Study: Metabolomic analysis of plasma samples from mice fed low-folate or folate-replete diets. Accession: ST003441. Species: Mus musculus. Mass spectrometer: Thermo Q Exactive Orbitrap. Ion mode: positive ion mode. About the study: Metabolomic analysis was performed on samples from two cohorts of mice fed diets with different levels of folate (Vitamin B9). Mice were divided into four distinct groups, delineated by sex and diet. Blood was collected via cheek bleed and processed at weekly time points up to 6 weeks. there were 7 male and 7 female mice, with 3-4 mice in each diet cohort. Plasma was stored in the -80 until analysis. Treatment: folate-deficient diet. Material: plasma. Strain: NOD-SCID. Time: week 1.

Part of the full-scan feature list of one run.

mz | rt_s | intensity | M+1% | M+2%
150.121 | 215 | 9.4e4 | - | -
900.799 | 215 | 9.0e4 | - | -
380.173 | 215 | 8.8e4 | - | -
176.092 | 215 | 8.7e4 | - | -
251.000 | 215 | 8.4e4 | - | -
175.148 | 215 | 7.9e4 | - | -
212.105 | 216 | 3.4e5 | - | -
212.175 | 216 | 1.6e5 | - | -
281.149 | 216 | 1.4e5 | - | -
109.032 | 216 | 1.3e5 | - | -
875.787 | 216 | 1.3e5 | - | -
837.547 | 216 | 1.2e5 | - | -
769.556 | 216 | 1.2e5 | - | -
166.123 | 216 | 1.0e5 | - | -
87.044 | 216 | 9.1e4 | - | -
119.086 | 216 | 8.4e4 | - | -
120.081 | 216 | 8.4e4 | - | -
213.160 | 216 | 8.3e4 | - | -
244.133 | 216 | 7.9e4 | - | -
74.068 | 216 | 7.3e4 | - | -
143.082 | 217 | 1.3e5 | - | -
126.055 | 217 | 8.4e4 | - | -
377.145 | 218 | 3.4e5 | 23 | -
113.071 | 218 | 2.1e5 | - | -
389.083 | 218 | 1.6e5 | - | -
173.081 | 218 | 1.3e5 | - | -
253.118 | 218 | 9.6e4 | - | -
331.002 | 218 | 8.4e4 | - | -
257.165 | 218 | 8.3e4 | - | -
246.134 | 218 | 7.6e4 | - | -
87.175 | 220 | 3.0e5 | - | -
113.035 | 220 | 1.9e5 | - | -
387.068 | 220 | 1.4e5 | - | -
87.287 | 220 | 1.3e5 | - | -
169.086 | 220 | 1.2e5 | - | -
84.044 | 220 | 1.2e5 | - | -
73.076 | 220 | 1.1e5 | - | -
102.091 | 220 | 9.7e4 | - | -
170.081 | 220 | 8.9e4 | - | -
98.984 | 220 | 8.6e4 | - | -
